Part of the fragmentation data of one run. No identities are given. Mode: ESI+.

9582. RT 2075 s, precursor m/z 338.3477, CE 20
strong (>30%): 90.0555

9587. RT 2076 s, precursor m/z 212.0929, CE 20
strong (>30%): 89.0609 212.0961

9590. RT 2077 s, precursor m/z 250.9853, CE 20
strong (>30%): 196.9658 223.9769 241.9860 250.9875

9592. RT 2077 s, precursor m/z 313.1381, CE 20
strong (>30%): 91.0539 311.1989
medium (5-30%): 149.0238

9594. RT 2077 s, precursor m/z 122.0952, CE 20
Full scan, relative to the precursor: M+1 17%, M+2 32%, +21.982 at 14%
strong (>30%): 122.0969

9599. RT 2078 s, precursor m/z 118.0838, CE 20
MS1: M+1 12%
strong (>30%): 72.0805
medium (5-30%): 70.0647

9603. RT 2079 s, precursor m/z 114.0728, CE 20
strong (>30%): 70.0649

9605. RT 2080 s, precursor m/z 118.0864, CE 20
strong (>30%): 72.0805

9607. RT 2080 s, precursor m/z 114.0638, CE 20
strong (>30%): 70.0649 114.0663

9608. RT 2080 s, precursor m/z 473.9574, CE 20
strong (>30%): 464.9559 473.9550

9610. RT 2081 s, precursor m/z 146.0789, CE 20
strong (>30%): 121.9665

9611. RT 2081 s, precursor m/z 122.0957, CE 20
strong (>30%): 122.0965

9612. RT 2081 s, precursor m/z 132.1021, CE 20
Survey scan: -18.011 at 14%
strong (>30%): 86.0963

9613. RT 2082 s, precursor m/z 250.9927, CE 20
strong (>30%): 196.9653 223.9772 241.9871

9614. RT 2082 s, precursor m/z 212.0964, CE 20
strong (>30%): 89.0589 212.0959

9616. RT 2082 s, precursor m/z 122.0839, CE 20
strong (>30%): 122.0970

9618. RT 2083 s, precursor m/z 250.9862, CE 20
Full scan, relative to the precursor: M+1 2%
strong (>30%): 196.9662 223.9761 241.9875 250.9865

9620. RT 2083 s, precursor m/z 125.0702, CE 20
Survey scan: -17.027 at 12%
strong (>30%): 84.0456 125.0706

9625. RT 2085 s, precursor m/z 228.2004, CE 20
strong (>30%): 67.0539 81.0701 83.0859 95.0861 97.1010

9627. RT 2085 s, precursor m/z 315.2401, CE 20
strong (>30%): 91.0539 149.0235

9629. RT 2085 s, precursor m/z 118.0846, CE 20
strong (>30%): 72.0808
medium (5-30%): 70.0648

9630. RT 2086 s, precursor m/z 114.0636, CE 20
strong (>30%): 70.0650 114.0666

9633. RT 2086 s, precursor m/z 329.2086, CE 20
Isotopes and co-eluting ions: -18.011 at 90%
strong (>30%): 91.0538 149.0234

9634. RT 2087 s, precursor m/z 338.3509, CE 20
strong (>30%): 90.0550

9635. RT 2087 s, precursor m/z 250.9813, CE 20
strong (>30%): 196.9659 223.9753 241.9865

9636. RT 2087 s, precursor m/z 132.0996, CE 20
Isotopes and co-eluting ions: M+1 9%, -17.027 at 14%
strong (>30%): 86.0962

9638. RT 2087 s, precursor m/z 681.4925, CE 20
strong (>30%): 663.4518 664.4586
medium (5-30%): 607.3923 608.3945 665.4618

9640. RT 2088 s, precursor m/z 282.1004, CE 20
strong (>30%): 73.0282 282.0987

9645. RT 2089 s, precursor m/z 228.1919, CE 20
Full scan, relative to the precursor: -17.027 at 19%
strong (>30%): 81.0698 83.0860 95.0852 109.1014

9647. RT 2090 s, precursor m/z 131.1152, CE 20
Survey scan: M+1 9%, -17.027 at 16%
strong (>30%): 86.0963
medium (5-30%): 89.0706 131.1171

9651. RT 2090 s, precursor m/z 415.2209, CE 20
strong (>30%): 119.0865
medium (5-30%): 135.0820

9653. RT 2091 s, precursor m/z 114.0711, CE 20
strong (>30%): 70.0648

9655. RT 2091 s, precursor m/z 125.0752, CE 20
strong (>30%): 125.0719

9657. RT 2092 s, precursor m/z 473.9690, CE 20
strong (>30%): 464.9501

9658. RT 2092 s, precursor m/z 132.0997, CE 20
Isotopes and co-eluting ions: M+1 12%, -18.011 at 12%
strong (>30%): 86.0967
medium (5-30%): 89.0713

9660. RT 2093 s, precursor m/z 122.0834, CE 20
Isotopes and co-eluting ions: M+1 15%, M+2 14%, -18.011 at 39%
strong (>30%): 122.0960

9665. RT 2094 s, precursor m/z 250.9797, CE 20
strong (>30%): 196.9651 223.9761 241.9861

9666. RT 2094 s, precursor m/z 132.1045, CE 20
strong (>30%): 86.0960

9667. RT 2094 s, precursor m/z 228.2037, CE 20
strong (>30%): 95.0861 109.1019

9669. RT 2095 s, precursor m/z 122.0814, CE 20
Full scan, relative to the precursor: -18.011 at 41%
strong (>30%): 122.0968

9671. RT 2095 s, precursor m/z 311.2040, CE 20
strong (>30%): 91.0540 149.0234

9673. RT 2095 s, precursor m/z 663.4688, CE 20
strong (>30%): 663.4539

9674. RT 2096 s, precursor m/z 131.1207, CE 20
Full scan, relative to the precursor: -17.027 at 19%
strong (>30%): 86.0966
medium (5-30%): 84.0801 89.0700

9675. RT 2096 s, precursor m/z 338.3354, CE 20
strong (>30%): 90.0558 338.3399

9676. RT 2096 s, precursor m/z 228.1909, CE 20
strong (>30%): 67.0545 81.0699 95.0852 109.1007

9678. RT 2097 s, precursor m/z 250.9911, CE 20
strong (>30%): 196.9661 223.9751 241.9864 250.9881

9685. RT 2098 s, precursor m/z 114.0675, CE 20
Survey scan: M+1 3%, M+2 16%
strong (>30%): 70.0651 114.0663

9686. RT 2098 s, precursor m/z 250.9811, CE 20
strong (>30%): 196.9672 223.9762 241.9869

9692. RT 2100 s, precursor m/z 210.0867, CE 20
strong (>30%): 168.0762

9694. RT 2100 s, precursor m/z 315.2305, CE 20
strong (>30%): 91.0545 315.2315
medium (5-30%): 149.0228

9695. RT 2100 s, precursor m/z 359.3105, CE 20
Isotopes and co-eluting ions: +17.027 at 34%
strong (>30%): 163.0748

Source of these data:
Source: Homo sapiens
Acquired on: Bruker Impact II QqTOF
Method: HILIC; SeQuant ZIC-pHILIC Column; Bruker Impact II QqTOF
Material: serum
Clinical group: compensated NAFLD-related cirrhosis
Sample: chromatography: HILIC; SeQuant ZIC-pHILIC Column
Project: Cirrhosis-related metabolomics study
